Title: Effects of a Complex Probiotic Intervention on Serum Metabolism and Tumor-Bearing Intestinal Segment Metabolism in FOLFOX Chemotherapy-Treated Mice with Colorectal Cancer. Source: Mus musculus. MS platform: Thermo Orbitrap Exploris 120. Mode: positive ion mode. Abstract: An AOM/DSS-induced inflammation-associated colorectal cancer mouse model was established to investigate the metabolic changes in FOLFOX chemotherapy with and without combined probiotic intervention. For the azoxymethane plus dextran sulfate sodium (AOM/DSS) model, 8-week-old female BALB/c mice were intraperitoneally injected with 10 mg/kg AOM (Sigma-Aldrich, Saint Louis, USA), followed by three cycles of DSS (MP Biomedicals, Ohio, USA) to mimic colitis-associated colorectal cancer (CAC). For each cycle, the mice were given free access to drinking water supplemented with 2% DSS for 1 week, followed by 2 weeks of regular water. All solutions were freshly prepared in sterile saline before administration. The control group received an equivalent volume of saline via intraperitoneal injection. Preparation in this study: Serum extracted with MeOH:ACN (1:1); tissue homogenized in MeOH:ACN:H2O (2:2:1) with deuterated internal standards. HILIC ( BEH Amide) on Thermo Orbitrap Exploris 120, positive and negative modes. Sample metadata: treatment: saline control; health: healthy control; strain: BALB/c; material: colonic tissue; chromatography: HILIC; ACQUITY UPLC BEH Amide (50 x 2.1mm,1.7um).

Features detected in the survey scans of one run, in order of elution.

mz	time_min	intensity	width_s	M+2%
422.106	3.60	2.7e5	8	-
166.086	3.60	2.5e5	5	-
330.189	3.60	2.4e5	5	-
361.942	3.60	2.2e5	5	-
147.115	3.61	2.5e6	3	-
181.028	3.61	3.4e5	14	-
171.113	3.61	3.2e5	4	-
295.970	3.61	3.1e5	4	-
212.064	3.61	3.0e5	3	-
234.046	3.61	2.9e5	3	-
395.033	3.61	2.2e5	4	-
226.108	3.62	3.4e5	3	-
157.083	3.62	3.3e5	12	-
186.149	3.62	2.5e5	3	-
228.001	3.63	1.3e6	3	-
274.187	3.63	1.0e6	3	-
174.149	3.63	8.3e5	3	-
171.088	3.63	7.5e5	5	-
277.151	3.63	7.2e5	3	-
172.133	3.63	7.0e5	3	-
196.097	3.63	6.2e5	3	-
301.151	3.63	5.1e5	3	-
389.215	3.63	4.4e5	3	-
246.181	3.63	3.6e5	3	-
238.045	3.63	3.5e5	3	-
216.063	3.63	3.4e5	3	-
345.225	3.63	3.4e5	3	-
228.997	3.63	3.0e5	3	-
259.140	3.63	2.7e5	3	-
388.230	3.63	2.3e5	4	-
184.037	3.64	1.3e6	5	-
225.207	3.64	1.1e6	13	-
213.123	3.64	1.1e6	3	-
156.077	3.64	1.0e6	3	-
442.277	3.64	9.4e5	2	-
166.026	3.64	8.9e5	7	-
91.050	3.64	7.7e5	3	-
190.107	3.64	7.7e5	2	-
284.160	3.64	6.2e5	3	-
373.219	3.64	4.6e5	5	-
